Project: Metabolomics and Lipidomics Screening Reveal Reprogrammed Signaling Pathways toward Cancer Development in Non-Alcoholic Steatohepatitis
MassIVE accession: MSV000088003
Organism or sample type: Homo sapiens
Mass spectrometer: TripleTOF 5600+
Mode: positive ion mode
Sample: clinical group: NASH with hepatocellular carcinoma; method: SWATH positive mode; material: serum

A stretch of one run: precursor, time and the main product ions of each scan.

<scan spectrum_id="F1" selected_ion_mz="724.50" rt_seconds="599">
<MZ>133.0875 371.1010 377.1105 393.0851 699.2850 701.3795 702.3768 703.3815 707.4402 708.4518 715.3594 716.9402 717.3777 718.3519</MZ>
<rel_int>178 741 273 271 167 999 449 259 610 250 465 169 202 166</rel_int>
</scan>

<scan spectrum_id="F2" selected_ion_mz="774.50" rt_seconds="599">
<MZ>751.4688 752.4747 753.4334 758.2255 759.3774 760.3876 760.9659 761.3977 764.4184 765.2039 768.4902 769.4830 770.9387 771.4158</MZ>
<rel_int>611 512 412 656 999 576 505 555 516 482 732 395 385 508</rel_int>
</scan>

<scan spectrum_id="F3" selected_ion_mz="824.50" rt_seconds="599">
<MZ>803.4052 803.9072 804.4223 804.4839 805.4404 806.0656 806.9550 807.4466 814.9661 815.4629 815.9427 816.2947 817.9522 818.4803</MZ>
<rel_int>999 470 478 353 668 338 313 440 505 458 308 316 506 356</rel_int>
</scan>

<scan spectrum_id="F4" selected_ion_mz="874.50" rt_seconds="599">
<MZ>851.4527 852.4714 853.2689 859.0055 859.4783 861.0190 861.4650 862.1097 869.4367 869.9615 870.2732 870.4609 870.9462 872.5381</MZ>
<rel_int>329 328 350 374 451 298 474 308 999 954 309 632 498 333</rel_int>
</scan>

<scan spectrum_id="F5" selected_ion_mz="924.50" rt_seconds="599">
<MZ>894.2877 894.5290 895.7381 900.5512 904.2978 906.8003 908.5656 909.3193 909.8438 912.5565 913.4780 914.4859 918.5519 921.5297</MZ>
<rel_int>657 532 575 727 999 664 568 777 579 650 960 912 617 601</rel_int>
</scan>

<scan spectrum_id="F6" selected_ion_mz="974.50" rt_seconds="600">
<MZ>952.5487 958.5768 960.0864 962.3448 963.0463 963.3532 963.6055 964.3391 964.5927 965.3616 966.0888 968.0913 969.3694 971.3212</MZ>
<rel_int>350 372 394 273 284 404 284 351 999 307 472 386 306 328</rel_int>
</scan>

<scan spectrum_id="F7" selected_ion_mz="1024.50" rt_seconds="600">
<MZ>992.3647 1004.5901 1005.5908 1009.4136 1010.7767 1013.4715 1014.1266 1014.9974 1018.5585 1019.3703 1019.6118 1020.1215 1020.3686 1022.5179</MZ>
<rel_int>539 449 415 446 464 402 465 480 626 420 387 999 615 451</rel_int>
</scan>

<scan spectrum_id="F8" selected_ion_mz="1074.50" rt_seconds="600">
<MZ>1050.8242 1054.5631 1054.8300 1055.0883 1055.3340 1055.5834 1055.8387 1059.5726 1060.5452 1063.9061 1064.3098 1065.5608 1066.5687 1070.0598</MZ>
<rel_int>363 372 654 999 691 563 427 473 381 362 392 565 466 464</rel_int>
</scan>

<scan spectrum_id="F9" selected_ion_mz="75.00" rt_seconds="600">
<MZ>52.9997 53.0372 59.0507 60.0458 60.0772 61.0331 69.0433 70.0648 72.0800</MZ>
<rel_int>73 44 999 87 51 195 164 84 94</rel_int>
</scan>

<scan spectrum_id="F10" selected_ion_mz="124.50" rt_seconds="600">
<MZ>55.0560 57.0664 58.0655 59.0742 65.0395 70.0655 72.0806 77.0389 91.0541 95.0590 118.0879 119.0865 121.0263 122.0939</MZ>
<rel_int>108 95 863 175 203 104 89 92 100 79 999 132 132 79</rel_int>
</scan>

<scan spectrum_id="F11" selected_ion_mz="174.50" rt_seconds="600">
<MZ>93.0661 107.0476 120.0816 130.0652 135.0430 135.1040 149.0247 149.1173 151.1046 157.0897 161.0959 162.1130 163.0397 171.1427</MZ>
<rel_int>215 250 199 674 424 249 682 248 205 256 243 999 333 255</rel_int>
</scan>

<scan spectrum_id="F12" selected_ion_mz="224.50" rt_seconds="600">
<MZ>73.0654 77.0390 93.0694 145.1010 149.0228 159.0674 165.0571 177.1279 188.0679 205.1599 208.1569 218.2131 219.1746 220.1841</MZ>
<rel_int>194 171 180 147 576 221 190 144 148 680 187 999 144 233</rel_int>
</scan>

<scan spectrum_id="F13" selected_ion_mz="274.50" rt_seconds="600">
<MZ>85.0290 121.0286 149.0238 150.0267 205.0876 212.0949 213.1021 226.0756 227.0870 227.1224 240.0918 241.0983 255.1132</MZ>
<rel_int>90 59 999 127 60 36 40 52 36 94 59 128 202</rel_int>
</scan>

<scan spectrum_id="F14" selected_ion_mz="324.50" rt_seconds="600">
<MZ>191.0815 213.1014 216.1030 226.0732 227.1178 241.0969 242.1002 255.1123 256.1160 283.1076 284.1126 301.1190 302.1229 315.1354</MZ>
<rel_int>260 141 137 240 216 645 185 878 182 727 187 999 331 169</rel_int>
</scan>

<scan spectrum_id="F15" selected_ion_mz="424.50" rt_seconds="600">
<MZ>133.0853 295.1028 305.1548 341.0170 361.0547 377.1082 393.0857 399.2345 405.1504 409.0577 409.1789 410.1905 412.2523 413.2622</MZ>
<rel_int>383 277 341 316 417 342 485 291 351 999 287 335 296 277</rel_int>
</scan>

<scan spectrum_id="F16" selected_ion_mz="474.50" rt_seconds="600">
<MZ>133.0844 341.0183 342.0211 393.0871 429.0854 430.0888 431.0818 445.1179 446.1217 447.1140 458.2916 459.2733 464.2256 469.2759</MZ>
<rel_int>211 888 282 246 526 277 228 999 434 257 235 255 215 206</rel_int>
</scan>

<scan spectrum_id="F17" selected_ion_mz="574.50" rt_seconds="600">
<MZ>89.0588 133.0847 177.1125 347.2215 551.3310 557.0146 557.3496 560.3328 563.2491 566.0208 566.3481 567.2893 569.2957 572.0215</MZ>
<rel_int>535 999 623 364 462 289 319 439 270 327 296 534 478 323</rel_int>
</scan>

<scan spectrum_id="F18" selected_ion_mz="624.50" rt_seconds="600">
<MZ>133.0857 301.0381 355.0735 591.3544 603.3554 610.1872 611.1863 611.3165 612.1855 613.3218 617.4705 619.3918 619.4910 620.3807</MZ>
<rel_int>223 173 364 225 193 999 483 218 380 281 261 204 221 300</rel_int>
</scan>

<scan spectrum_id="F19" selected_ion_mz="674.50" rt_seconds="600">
<MZ>133.0887 323.1009 355.1280 356.1333 647.3890 655.3116 657.3555 658.3536 663.4213 664.4207 665.4201 667.2940 669.3693 671.3154</MZ>
<rel_int>89 219 999 237 92 158 296 100 246 274 103 108 176 147</rel_int>
</scan>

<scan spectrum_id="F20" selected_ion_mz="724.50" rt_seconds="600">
<MZ>371.1028 372.1061 377.1065 393.0814 409.0583 701.3708 702.3797 707.4376 708.4540 709.2619 713.3323 715.3475 717.3635 718.3850</MZ>
<rel_int>999 172 238 631 190 938 347 598 257 172 210 255 289 173</rel_int>
</scan>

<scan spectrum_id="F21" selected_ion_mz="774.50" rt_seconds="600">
<MZ>751.4649 752.4734 755.9288 758.2312 759.3749 760.2253 760.3870 760.4656 760.9622 762.4271 762.9091 765.4485 768.4897 771.4420</MZ>
<rel_int>702 597 312 367 644 345 465 457 420 359 306 345 999 355</rel_int>
</scan>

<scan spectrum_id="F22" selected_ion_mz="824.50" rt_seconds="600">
<MZ>796.4833 801.4087 803.4061 803.9034 804.4964 804.9927 805.4152 806.4246 806.9325 814.9467 815.4559 815.9586 817.3998 819.3800</MZ>
<rel_int>320 466 999 365 613 343 453 438 305 418 374 433 440 346</rel_int>
</scan>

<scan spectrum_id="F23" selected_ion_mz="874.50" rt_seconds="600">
<MZ>851.4647 853.8024 858.9929 859.5034 859.9791 860.4889 861.4683 862.4560 869.4476 869.9533 870.4548 870.5165 870.9636 871.4849</MZ>
<rel_int>235 264 480 405 265 242 237 219 999 773 366 204 285 261</rel_int>
</scan>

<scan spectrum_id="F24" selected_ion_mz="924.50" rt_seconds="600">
<MZ>896.5071 903.0067 905.3048 905.5411 907.3077 908.2645 908.5588 911.5474 912.5468 913.9833 915.0425 915.3279 918.2730 922.1868</MZ>
<rel_int>639 746 665 641 789 644 625 999 624 792 793 624 872 671</rel_int>
</scan>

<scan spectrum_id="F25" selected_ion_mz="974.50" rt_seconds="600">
<MZ>952.5574 952.8684 954.1529 955.3097 956.8205 957.7723 958.2790 960.5745 964.0955 968.1160 969.7966 969.9461 970.4260 971.3762</MZ>
<rel_int>597 636 717 999 833 597 635 981 843 622 706 599 579 563</rel_int>
</scan>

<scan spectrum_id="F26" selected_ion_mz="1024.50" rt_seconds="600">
<MZ>1002.8464 1003.3472 1006.0954 1006.3533 1007.4006 1015.3604 1016.9080 1017.0640 1019.8785 1020.3845 1020.6172 1022.3781 1022.6047 1022.8063</MZ>
<rel_int>742 663 913 693 865 991 649 666 620 746 720 794 623 999</rel_int>
</scan>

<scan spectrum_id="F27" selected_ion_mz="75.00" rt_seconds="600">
<MZ>51.0196 53.0027 56.0499 58.0307 59.0519 60.0528 60.0801 61.0399 69.0445 70.0639 72.0810</MZ>
<rel_int>44 82 42 35 999 71 61 167 196 108 67</rel_int>
</scan>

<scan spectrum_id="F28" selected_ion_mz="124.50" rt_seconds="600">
<MZ>58.0654 59.0495 59.0726 60.0789 65.0386 70.0663 72.0809 73.0660 77.0388 109.0117 114.0676 115.0592 118.0866 121.0282</MZ>
<rel_int>958 339 346 96 210 124 180 175 239 107 128 96 999 121</rel_int>
</scan>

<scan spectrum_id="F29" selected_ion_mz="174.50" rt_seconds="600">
<MZ>59.0501 84.9604 89.0601 103.0465 118.0865 130.0648 131.0709 135.0449 149.0247 157.0908 158.0957 159.0756 162.1125 163.0406</MZ>
<rel_int>113 116 162 152 153 999 173 314 298 135 166 163 658 126</rel_int>
</scan>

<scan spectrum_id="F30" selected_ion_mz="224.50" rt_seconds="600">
<MZ>73.0643 77.0395 91.0547 149.0219 159.0654 165.0546 203.0543 205.1585 206.1641 207.1597 214.0900 217.1063 218.2123 220.1823</MZ>
<rel_int>122 139 124 352 181 206 107 523 105 111 117 160 999 164</rel_int>
</scan>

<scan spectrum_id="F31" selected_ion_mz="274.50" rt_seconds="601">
<MZ>85.0269 149.0222 150.0250 197.0692 198.0777 205.0849 212.0982 213.1001 225.0661 226.0734 227.1221 240.0904 241.0962 255.1120</MZ>
<rel_int>55 999 132 46 52 45 53 55 50 112 74 64 192 216</rel_int>
</scan>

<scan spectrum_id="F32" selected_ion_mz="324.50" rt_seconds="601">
<MZ>191.0824 212.0965 213.1027 226.0749 227.1177 240.0916 241.0990 242.1024 255.1143 256.1172 283.1094 284.1132 301.1195 302.1242</MZ>
<rel_int>172 180 185 282 163 185 879 242 683 157 999 263 924 352</rel_int>
</scan>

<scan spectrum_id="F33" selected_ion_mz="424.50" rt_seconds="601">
<MZ>112.8949 133.0851 219.1388 221.0781 273.1165 305.1464 385.2148 386.1508 393.0838 403.1988 409.0562 409.1892 410.0684 411.0608</MZ>
<rel_int>211 172 174 175 246 189 243 170 575 174 999 225 194 238</rel_int>
</scan>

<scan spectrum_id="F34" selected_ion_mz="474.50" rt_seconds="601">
<MZ>133.0852 147.0655 341.0187 342.0160 393.0776 429.0869 430.0858 443.2796 445.1157 446.1175 447.1146 448.1216 462.1461 469.2683</MZ>
<rel_int>366 289 999 233 219 712 287 232 979 518 366 223 264 228</rel_int>
</scan>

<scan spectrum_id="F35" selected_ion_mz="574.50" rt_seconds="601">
<MZ>89.0593 133.0855 177.1114 347.2247 365.2372 371.2271 551.3299 558.2996 559.2706 560.3347 560.6739 566.0136 567.2636 571.6867</MZ>
<rel_int>576 999 600 378 335 314 372 300 305 625 301 388 331 413</rel_int>
</scan>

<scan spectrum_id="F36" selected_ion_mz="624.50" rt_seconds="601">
<MZ>133.0849 301.1187 355.0677 356.0741 608.3007 609.3225 610.1871 611.1849 611.3049 612.1804 613.3356 617.4738 619.4871 620.3759</MZ>
<rel_int>294 477 652 288 267 262 999 537 662 387 352 239 329 240</rel_int>
</scan>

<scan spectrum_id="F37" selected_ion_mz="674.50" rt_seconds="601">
<MZ>301.1187 323.0983 333.1434 355.0669 355.1232 356.1286 647.3788 655.2392 657.3454 663.4164 664.3997 665.4103 669.3672 671.3430</MZ>
<rel_int>102 313 155 111 999 257 133 88 258 198 402 116 163 121</rel_int>
</scan>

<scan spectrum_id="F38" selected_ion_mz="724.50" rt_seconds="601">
<MZ>371.0999 372.1048 373.0975 377.1076 393.0792 409.0517 701.3704 702.3699 703.2512 703.3661 707.4429 708.4349 709.2656 715.3565</MZ>
<rel_int>999 215 157 242 355 120 774 252 126 124 320 191 170 279</rel_int>
</scan>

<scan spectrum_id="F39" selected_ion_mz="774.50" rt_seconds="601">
<MZ>393.0804 751.4702 752.4611 756.0770 758.2206 759.2202 759.3808 760.4565 760.9584 761.4123 763.9404 768.4850 769.4924 770.9376</MZ>
<rel_int>262 760 432 236 434 252 707 385 253 231 287 999 324 218</rel_int>
</scan>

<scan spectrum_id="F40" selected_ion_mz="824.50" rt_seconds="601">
<MZ>801.3779 803.4099 803.9005 804.4838 804.9955 805.4282 806.4226 814.9572 815.4597 815.6703 815.9209 816.3174 816.7076 817.4253</MZ>
<rel_int>409 762 432 999 391 928 557 477 436 390 425 497 394 559</rel_int>
</scan>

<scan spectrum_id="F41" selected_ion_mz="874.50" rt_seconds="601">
<MZ>852.7722 853.7619 858.5302 858.9901 859.4800 859.9756 860.5014 861.4607 862.4501 869.4478 869.9472 870.2849 870.5214 870.9522</MZ>
<rel_int>455 369 370 640 543 668 524 468 774 999 846 373 490 519</rel_int>
</scan>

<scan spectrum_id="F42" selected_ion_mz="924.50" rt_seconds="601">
<MZ>901.8183 901.9504 902.3287 905.5645 908.8250 909.3029 910.2137 911.8120 913.4785 913.9644 914.5437 915.3192 916.3518 917.8115</MZ>
<rel_int>609 776 651 655 592 999 756 637 655 596 944 596 716 614</rel_int>
</scan>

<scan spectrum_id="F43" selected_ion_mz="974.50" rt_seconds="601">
<MZ>953.0207 956.5569 957.3533 960.5844 961.3376 962.3410 962.8190 963.5984 964.3535 964.5950 964.8533 965.3420 966.5063 972.3545</MZ>
<rel_int>626 724 676 827 632 583 658 684 999 683 881 655 708 710</rel_int>
</scan>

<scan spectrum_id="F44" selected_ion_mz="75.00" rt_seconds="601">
<MZ>53.0001 53.0365 54.0011 56.0493 58.0279 58.0631 59.0495 60.0460 61.0260 67.0590 69.0431 70.0619 72.0419 72.0798</MZ>
<rel_int>89 50 36 44 135 49 999 97 62 53 332 103 34 62</rel_int>
</scan>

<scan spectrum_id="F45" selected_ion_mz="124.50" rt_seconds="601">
<MZ>58.0649 59.0494 59.0723 65.0381 67.0530 70.0663 72.0796 73.0644 77.0387 84.0413 91.0545 93.0598 114.0884 118.0882</MZ>
<rel_int>620 215 233 158 72 72 81 126 124 69 66 101 129 999</rel_int>
</scan>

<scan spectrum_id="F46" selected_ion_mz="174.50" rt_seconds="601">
<MZ>58.0641 77.0376 88.0184 93.0643 103.0487 117.0594 118.0786 130.0635 131.0643 135.0423 135.0987 149.0213 162.1129 163.0401</MZ>
<rel_int>60 71 53 72 77 80 54 999 126 176 66 133 280 67</rel_int>
</scan>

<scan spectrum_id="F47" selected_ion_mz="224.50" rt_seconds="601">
<MZ>73.0651 91.0537 93.0699 129.0682 131.0849 149.0224 159.0673 165.0558 173.0802 177.1257 205.1570 218.2116 220.1835 222.1132</MZ>
<rel_int>323 145 234 158 176 607 170 335 174 164 524 999 228 197</rel_int>
</scan>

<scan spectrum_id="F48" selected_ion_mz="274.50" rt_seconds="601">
<MZ>85.0264 149.0222 150.0252 198.0804 205.0845 212.0940 213.1002 225.0711 226.0744 227.1198 229.0942 240.0885 241.0969 255.1116</MZ>
<rel_int>75 999 130 54 65 80 69 49 207 116 58 105 354 312</rel_int>
</scan>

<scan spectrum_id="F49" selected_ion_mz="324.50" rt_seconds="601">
<MZ>198.0811 213.1022 226.0743 227.1178 229.0983 240.0921 241.0986 242.1027 255.1153 256.1173 283.1097 284.1129 301.1196 302.1234</MZ>
<rel_int>139 177 345 160 174 208 989 304 646 157 999 321 790 333</rel_int>
</scan>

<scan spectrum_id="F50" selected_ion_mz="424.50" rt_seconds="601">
<MZ>133.0865 201.1095 221.0865 287.1335 361.0595 377.1054 393.0844 394.0923 403.1895 404.1653 409.0563 409.1863 409.2643 418.1828</MZ>
<rel_int>318 286 381 260 255 429 999 289 278 320 956 454 240 283</rel_int>
</scan>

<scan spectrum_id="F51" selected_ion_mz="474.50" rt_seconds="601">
<MZ>147.0656 341.0199 342.0189 343.0157 369.1176 429.0900 430.0938 431.0873 445.1219 446.1247 447.1267 453.1630 469.2625 470.2647</MZ>
<rel_int>284 879 453 224 232 633 405 245 999 379 290 263 256 375</rel_int>
</scan>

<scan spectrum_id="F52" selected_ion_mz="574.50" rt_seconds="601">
<MZ>89.0595 133.0862 177.1119 365.2348 551.6711 560.3369 564.3647 565.2714 566.0164 566.3446 567.2882 569.2941 571.6903 572.3616</MZ>
<rel_int>631 999 461 359 373 587 490 362 438 598 672 363 403 395</rel_int>
</scan>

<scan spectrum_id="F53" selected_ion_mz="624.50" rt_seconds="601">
<MZ>133.0851 221.0843 301.1193 355.0669 603.3514 609.3148 610.1840 611.1844 611.3063 612.1877 612.3302 615.4514 619.4899 620.3823</MZ>
<rel_int>351 249 447 735 294 268 999 477 547 592 249 273 400 461</rel_int>
</scan>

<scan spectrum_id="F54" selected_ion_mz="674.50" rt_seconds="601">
<MZ>323.1001 333.1477 355.1265 356.1279 429.0905 647.3941 655.2797 657.3475 663.4121 664.4118 665.4072 666.3975 669.3639 671.3383</MZ>
<rel_int>204 134 999 294 83 113 80 159 115 208 197 75 88 106</rel_int>
</scan>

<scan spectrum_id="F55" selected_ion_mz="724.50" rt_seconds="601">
<MZ>371.0992 372.0984 377.1062 393.0799 409.0522 701.3731 702.3841 707.4421 708.4385 709.2429 715.3497 716.3384 717.3703 721.4335</MZ>
<rel_int>999 219 226 343 165 632 170 400 337 133 182 124 147 165</rel_int>
</scan>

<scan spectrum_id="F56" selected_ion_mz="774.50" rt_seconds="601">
<MZ>393.0898 751.4731 752.4707 753.4745 754.4507 758.2275 759.3829 760.2370 760.3912 761.3914 766.3098 768.4882 769.4975 770.4709</MZ>
<rel_int>175 499 241 236 236 335 506 175 170 206 244 999 260 259</rel_int>
</scan>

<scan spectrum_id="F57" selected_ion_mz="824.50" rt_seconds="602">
<MZ>796.0292 801.0809 803.4131 803.9048 804.4885 804.9922 805.4926 814.9518 815.4518 815.9568 816.4842 817.4348 818.4499 820.4882</MZ>
<rel_int>399 495 681 451 999 694 512 624 613 760 514 749 746 467</rel_int>
</scan>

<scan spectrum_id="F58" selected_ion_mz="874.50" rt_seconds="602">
<MZ>854.2943 858.9802 859.4803 859.9930 860.5095 862.4627 863.5176 866.2850 869.4531 869.9423 870.4712 870.9402 871.3738 871.5358</MZ>
<rel_int>316 666 504 435 341 341 403 318 999 663 719 360 374 303</rel_int>
</scan>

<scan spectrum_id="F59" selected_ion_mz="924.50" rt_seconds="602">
<MZ>899.1724 902.7890 903.0110 903.5131 904.3354 908.5569 908.8177 909.0521 909.5668 916.5159 917.3509 919.5381 922.0389 922.7920</MZ>
<rel_int>678 999 899 793 661 685 921 666 725 604 686 603 645 648</rel_int>
</scan>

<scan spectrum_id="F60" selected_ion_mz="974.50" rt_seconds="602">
<MZ>941.5723 955.0267 955.3698 957.5502 957.9629 960.2140 960.8205 963.3497 964.3448 964.5942 967.8400 969.8372 970.5895 971.0892</MZ>
<rel_int>670 961 674 650 804 632 999 636 634 832 723 655 681 772</rel_int>
</scan>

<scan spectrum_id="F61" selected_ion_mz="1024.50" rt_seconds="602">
<MZ>991.8854 992.3698 1002.0859 1002.3481 1003.5944 1004.7815 1006.4905 1012.3361 1013.3082 1015.3787 1016.8430 1019.6465 1019.8887 1020.8489</MZ>
<rel_int>680 677 709 999 684 736 737 764 823 718 823 691 879 635</rel_int>
</scan>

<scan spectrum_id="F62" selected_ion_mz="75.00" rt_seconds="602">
<MZ>53.0022 53.0372 57.0527 58.0259 59.0512 60.0475 61.0348 69.0437 70.0645 72.0825 73.0663</MZ>
<rel_int>94 30 43 37 999 151 156 231 85 75 63</rel_int>
</scan>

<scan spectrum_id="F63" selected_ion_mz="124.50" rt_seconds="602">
<MZ>58.0656 59.0497 59.0726 60.0446 65.0397 70.0660 72.0814 73.0642 91.0543 114.0689 118.0861 119.0882 121.0293 121.0923</MZ>
<rel_int>428 180 149 71 121 62 188 107 85 77 999 97 73 104</rel_int>
</scan>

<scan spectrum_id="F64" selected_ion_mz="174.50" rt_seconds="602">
<MZ>84.9576 93.0674 103.0464 130.0643 131.0683 133.0656 135.0430 149.0226 157.0931 158.0921 161.0942 162.1114 163.0382 163.1244</MZ>
<rel_int>47 49 99 999 183 46 91 154 49 49 55 191 74 46</rel_int>
</scan>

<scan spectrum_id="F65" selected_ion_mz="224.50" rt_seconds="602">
<MZ>73.0642 93.0699 149.0227 159.0642 161.0930 165.0574 200.1983 205.1577 207.1624 214.0868 217.1028 218.2107 219.2130 220.1827</MZ>
<rel_int>229 199 692 330 183 241 209 745 230 198 205 999 173 411</rel_int>
</scan>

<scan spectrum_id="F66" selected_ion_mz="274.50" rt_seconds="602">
<MZ>85.0286 121.0288 149.0235 150.0274 198.0782 205.0860 212.0966 213.1029 226.0742 227.1225 229.0972 240.0924 241.0982 255.1142</MZ>
<rel_int>59 35 999 107 36 92 41 52 102 66 58 63 319 184</rel_int>
</scan>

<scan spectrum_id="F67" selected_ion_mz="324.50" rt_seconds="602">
<MZ>191.0818 213.1036 226.0746 227.1177 229.0984 240.0909 241.0983 242.1013 255.1147 256.1167 283.1100 284.1133 301.1202 302.1235</MZ>
<rel_int>134 174 322 151 177 166 920 280 551 142 999 360 790 273</rel_int>
</scan>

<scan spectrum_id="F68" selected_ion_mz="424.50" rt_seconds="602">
<MZ>112.8973 133.0862 295.1069 305.1504 323.1042 341.0140 345.0790 361.0578 377.1129 393.0813 403.1922 409.0544 409.1903 417.2237</MZ>
<rel_int>338 303 297 281 319 352 298 466 658 865 339 999 633 275</rel_int>
</scan>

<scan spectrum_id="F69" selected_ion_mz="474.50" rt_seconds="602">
<MZ>133.0867 147.0678 341.0211 342.0216 343.0180 393.0812 429.0884 430.0954 431.0954 445.1221 446.1168 447.1255 454.2235 462.1590</MZ>
<rel_int>270 275 999 338 215 263 532 266 240 813 401 230 220 281</rel_int>
</scan>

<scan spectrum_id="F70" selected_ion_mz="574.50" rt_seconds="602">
<MZ>89.0578 133.0852 177.1118 371.2371 547.3297 553.2513 558.3025 560.3309 563.2374 565.2533 566.0144 567.2836 569.2977 572.3524</MZ>
<rel_int>705 999 499 221 239 270 251 326 291 238 223 536 343 208</rel_int>
</scan>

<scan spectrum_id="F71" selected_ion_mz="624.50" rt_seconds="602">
<MZ>133.0852 221.0834 301.1184 355.0710 604.3552 606.3771 610.1808 611.1851 611.3013 612.1805 613.1794 613.3163 614.3329 620.3859</MZ>
<rel_int>282 200 297 500 251 224 999 576 354 368 201 330 201 227</rel_int>
</scan>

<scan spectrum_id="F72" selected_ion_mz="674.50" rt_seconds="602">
<MZ>133.0836 301.1188 323.1011 333.1472 355.1275 356.1291 647.3918 652.4048 655.2994 657.3510 658.3547 663.4257 664.4152 669.3646</MZ>
<rel_int>91 79 269 137 999 241 100 87 105 209 83 85 187 111</rel_int>
</scan>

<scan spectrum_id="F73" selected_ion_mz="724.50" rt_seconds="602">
<MZ>371.1048 372.1060 373.1014 377.1061 393.0856 409.0567 701.3702 702.3736 703.2508 703.3930 707.4482 708.1039 715.3753 717.3754</MZ>
<rel_int>999 184 133 272 352 176 658 191 165 131 325 140 201 150</rel_int>
</scan>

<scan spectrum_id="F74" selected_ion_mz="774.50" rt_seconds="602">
<MZ>751.4642 752.4609 757.3663 759.2312 759.3794 760.4203 761.3943 763.1741 767.8107 768.4875 769.4908 771.4383 771.9205 772.4380</MZ>
<rel_int>720 444 365 334 759 716 558 303 349 999 361 351 367 296</rel_int>
</scan>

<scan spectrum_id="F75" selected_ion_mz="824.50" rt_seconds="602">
<MZ>795.9764 801.4076 803.4037 803.9059 804.4876 805.0043 806.4274 806.9411 807.4536 809.4869 810.2860 815.4617 815.7054 817.4199</MZ>
<rel_int>518 548 999 803 705 788 846 663 661 564 620 765 411 596</rel_int>
</scan>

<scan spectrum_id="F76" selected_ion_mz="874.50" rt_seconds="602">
<MZ>858.9799 859.4906 860.0030 860.9264 861.4581 862.4787 864.2891 868.5206 869.4478 869.9483 870.4507 870.5231 870.9558 872.2844</MZ>
<rel_int>999 619 513 416 441 406 428 405 994 504 466 622 420 477</rel_int>
</scan>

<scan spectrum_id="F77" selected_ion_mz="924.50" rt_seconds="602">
<MZ>903.3084 904.5593 906.2542 908.3138 908.5686 909.0688 909.3055 910.2947 910.5289 913.9803 914.4727 917.8123 918.7899 921.9960</MZ>
<rel_int>443 519 461 683 505 999 566 776 463 569 464 583 446 450</rel_int>
</scan>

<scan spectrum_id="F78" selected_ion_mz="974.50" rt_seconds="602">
<MZ>951.4559 953.6138 954.1362 960.3403 960.6042 960.8621 963.0561 964.3530 964.5805 965.3476 966.6065 968.5649 968.8313 971.0585</MZ>
<rel_int>675 634 700 656 999 979 617 769 747 680 597 981 809 682</rel_int>
</scan>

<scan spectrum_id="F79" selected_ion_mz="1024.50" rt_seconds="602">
<MZ>999.2597 1000.6045 1001.3724 1002.6110 1004.4132 1007.5795 1008.3264 1009.5823 1011.5887 1012.5813 1015.2856 1016.3676 1018.8329 1022.5876</MZ>
<rel_int>685 736 549 552 758 646 554 672 534 600 649 694 999 905</rel_int>
</scan>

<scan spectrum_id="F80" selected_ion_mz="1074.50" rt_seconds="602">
<MZ>1052.4828 1054.3170 1054.5795 1054.8353 1055.0815 1055.3342 1055.5886 1055.8302 1057.9742 1060.3352 1064.8292 1065.3373 1065.5817 1067.3271</MZ>
<rel_int>570 454 752 726 920 999 700 491 452 612 444 677 678 469</rel_int>
</scan>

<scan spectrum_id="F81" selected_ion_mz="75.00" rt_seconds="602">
<MZ>53.0044 53.0395 55.0577 58.0631 59.0508 60.0490 60.0806 61.0324 65.0377 69.0451 70.0652 72.0458 72.0815 73.0629</MZ>
<rel_int>99 59 45 32 999 87 39 122 32 126 55 38 145 34</rel_int>
</scan>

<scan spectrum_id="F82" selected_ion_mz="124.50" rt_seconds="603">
<MZ>58.0647 59.0491 59.0710 65.0383 72.0800 73.0646 77.0367 79.0529 84.0444 92.0515 117.0675 118.0839 119.0863 121.0285</MZ>
<rel_int>565 85 221 117 110 166 131 54 58 63 84 999 95 95</rel_int>
</scan>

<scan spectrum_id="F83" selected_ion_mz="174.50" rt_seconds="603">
<MZ>77.0370 103.0516 117.0605 128.0560 130.0633 131.0671 132.0785 133.0628 135.0407 149.0229 157.0923 159.0680 162.1117 163.0359</MZ>
<rel_int>51 99 46 58 999 125 58 56 128 96 50 42 226 102</rel_int>
</scan>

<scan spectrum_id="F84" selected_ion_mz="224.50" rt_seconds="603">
<MZ>73.0655 91.0550 93.0710 129.0724 149.0244 155.0743 159.0664 165.0581 177.0572 205.1615 207.1647 217.1079 218.2132 222.1143</MZ>
<rel_int>258 171 214 175 560 136 235 177 143 524 181 181 999 167</rel_int>
</scan>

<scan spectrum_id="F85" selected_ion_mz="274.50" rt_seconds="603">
<MZ>85.0280 149.0237 150.0260 198.0763 205.0846 211.0913 213.1055 225.0648 226.0741 227.1185 229.0969 240.0877 241.0980 255.1130</MZ>
<rel_int>70 999 87 59 66 65 51 71 167 92 57 89 317 270</rel_int>
</scan>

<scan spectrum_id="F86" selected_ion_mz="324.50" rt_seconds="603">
<MZ>212.0966 213.1036 226.0762 227.1165 229.0989 240.0912 241.0985 242.1028 255.1145 256.1162 283.1099 284.1134 301.1211 302.1240</MZ>
<rel_int>150 194 331 146 180 175 983 203 538 121 999 276 827 296</rel_int>
</scan>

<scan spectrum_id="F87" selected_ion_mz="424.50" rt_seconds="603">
<MZ>112.8971 133.0860 201.1159 295.1035 299.1423 305.1521 377.1113 393.0825 394.0833 402.2168 409.0576 409.1895 413.2589 417.2028</MZ>
<rel_int>372 496 360 456 469 425 428 841 381 361 999 720 355 346</rel_int>
</scan>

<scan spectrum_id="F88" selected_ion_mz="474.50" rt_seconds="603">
<MZ>133.0884 147.0668 207.0308 221.0854 341.0193 342.0254 369.1234 393.0799 429.0887 430.0948 445.1216 446.1282 447.1158 451.2051</MZ>
<rel_int>206 246 250 280 999 240 273 228 604 290 992 331 331 206</rel_int>
</scan>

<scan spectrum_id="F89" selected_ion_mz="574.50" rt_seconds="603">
<MZ>89.0582 133.0856 177.1130 371.2276 415.2570 551.3347 560.3344 561.3126 564.3467 566.0119 566.3531 567.2864 571.6943 572.0248</MZ>
<rel_int>666 999 587 303 327 250 450 266 444 317 426 368 332 332</rel_int>
</scan>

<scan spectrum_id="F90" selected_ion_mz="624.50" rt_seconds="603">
<MZ>301.1176 355.0667 357.0691 595.3444 602.3425 603.3482 610.1799 611.1790 611.3345 612.1865 613.1785 613.3119 614.1833 620.3857</MZ>
<rel_int>217 747 220 233 229 287 999 609 311 345 223 227 201 215</rel_int>
</scan>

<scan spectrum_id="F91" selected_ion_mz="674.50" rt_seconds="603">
<MZ>133.0867 323.1017 355.1279 356.1319 634.1536 647.3901 651.2899 652.4007 655.3169 657.3397 658.3503 663.4124 664.4068 669.3581</MZ>
<rel_int>127 311 999 226 152 206 160 135 224 279 144 223 349 154</rel_int>
</scan>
